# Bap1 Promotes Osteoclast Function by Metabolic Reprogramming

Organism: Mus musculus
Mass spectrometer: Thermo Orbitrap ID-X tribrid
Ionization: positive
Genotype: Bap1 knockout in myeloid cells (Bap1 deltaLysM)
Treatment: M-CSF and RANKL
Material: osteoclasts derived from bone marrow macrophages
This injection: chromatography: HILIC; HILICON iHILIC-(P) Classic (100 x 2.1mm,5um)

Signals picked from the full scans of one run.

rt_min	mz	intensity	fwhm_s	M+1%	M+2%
10.55	192.138	2.4e3	10	-	-
10.58	473.265	7.8e3	144	-	-
10.58	258.110	5.7e3	25	-	-
10.58	157.097	3.7e3	31	-	-
10.58	209.153	3.3e3	12	-	-
10.58	405.260	3.0e3	25	-	-
10.58	71.060	2.2e3	15	-	-
10.64	444.380	9.3e3	60	-	-
10.64	204.138	3.9e3	85	-	-
10.64	178.097	3.0e3	21	-	-
10.64	100.112	2.7e3	25	-	-
10.68	158.092	4.4e4	8	-	-
10.68	109.065	3.1e3	71	-	-
10.68	215.147	2.4e3	21	-	-
10.68	125.096	2.2e3	10	-	-
10.71	162.009	2.0e4	66	-	-
10.71	175.114	1.5e4	6	-	-
10.71	219.083	1.1e4	15	-	-
10.71	70.065	8.1e3	23	-	-
10.71	133.063	5.4e3	10	-	-
10.71	122.100	4.8e3	21	-	-
10.71	342.855	4.5e3	10	-	-
10.71	270.148	4.4e3	58	-	-
10.71	124.040	3.4e3	71	-	-
10.71	175.098	3.2e3	23	-	-
10.71	183.062	3.1e3	46	-	-
10.71	572.974	3.0e3	13	-	-
10.71	227.201	2.9e3	37	-	-
10.71	239.164	2.5e3	12	-	-
10.71	87.044	2.4e3	19	-	-
10.74	116.071	4.4e4	15	-	-
10.74	337.899	4.2e4	12	-	-
10.74	197.101	2.4e4	13	-	-
10.74	173.478	1.6e4	31	-	-
10.74	157.108	6.1e3	13	-	-
10.74	513.863	4.1e3	10	-	-
10.74	179.092	3.6e3	37	-	-
10.74	550.993	3.3e3	10	-	-
10.74	127.098	2.7e3	27	-	-
10.74	427.378	2.3e3	23	-	-
10.77	130.098	4.4e4	12	-	-
10.77	176.116	3.2e4	13	-	-
10.77	395.047	9.4e3	15	-	-
10.77	373.065	9.1e3	15	-	-
10.77	164.007	9.1e3	64	-	-
10.77	175.126	7.2e3	12	-	-
10.77	571.011	6.7e3	15	-	-
10.77	111.080	6.6e3	25	-	-
10.77	433.031	5.1e3	10	-	-
10.77	124.084	3.8e3	85	-	-
10.77	159.096	3.0e3	13	-	-
10.80	172.097	4.5e3	21	-	-
10.84	252.163	1.0e4	13	-	-
10.84	189.135	1.0e4	13	-	-
10.84	176.974	7.7e3	6	-	-
10.84	133.063	6.0e3	15	-	-
10.84	460.880	4.3e3	56	-	-
10.84	182.118	4.2e3	15	-	-
10.84	441.271	3.5e3	66	-	-
10.84	596.851	3.3e3	27	-	-
10.84	549.029	3.1e3	12	-	-
10.84	255.159	2.7e3	27	-	-
10.84	106.065	2.4e3	15	-	-
10.87	142.035	3.3e3	73	-	-
10.87	134.096	3.1e3	21	-	-
10.87	237.149	2.7e3	10	-	-
10.87	161.107	2.7e3	52	-	-
10.90	102.128	6.0e4	13	-	-
10.90	132.077	4.2e4	8	-	-
10.90	89.060	2.5e3	21	-	-
10.93	291.272	4.8e3	119	-	-
10.93	618.790	4.7e3	44	-	-
10.93	209.154	3.8e3	13	-	-
10.93	354.939	3.6e3	68	-	-
10.93	219.994	3.3e3	10	-	-
10.96	206.154	8.2e3	169	-	-
10.96	71.060	4.3e3	8	-	-
11.00	132.077	4.2e4	6	-	-
11.00	456.837	3.9e3	48	-	-
11.00	498.823	2.8e3	15	-	-
11.00	271.227	2.5e3	23	-	-
11.00	72.044	2.1e3	19	-	-
11.03	396.887	1.2e4	67	-	-
11.03	84.056	6.6e3	71	-	-
11.03	139.098	4.5e3	44	-	-
11.03	138.055	4.3e3	89	-	-
11.03	212.165	3.8e3	58	-	-
11.03	393.908	3.7e3	62	-	-
11.03	772.772	3.5e3	42	-	-
11.03	154.098	3.4e3	54	-	-
11.03	113.082	3.4e3	19	-	-
11.03	89.116	2.8e3	15	-	-
11.03	658.784	2.5e3	13	-	-
11.06	344.228	4.9e3	17	-	-
11.06	135.092	3.6e3	17	-	-
11.06	87.067	3.3e3	64	-	-
11.06	224.128	2.8e3	12	-	-
11.09	198.953	7.6e4	19	-	-
11.09	417.865	1.5e4	10	-	-
11.09	104.082	7.1e3	14	-	-
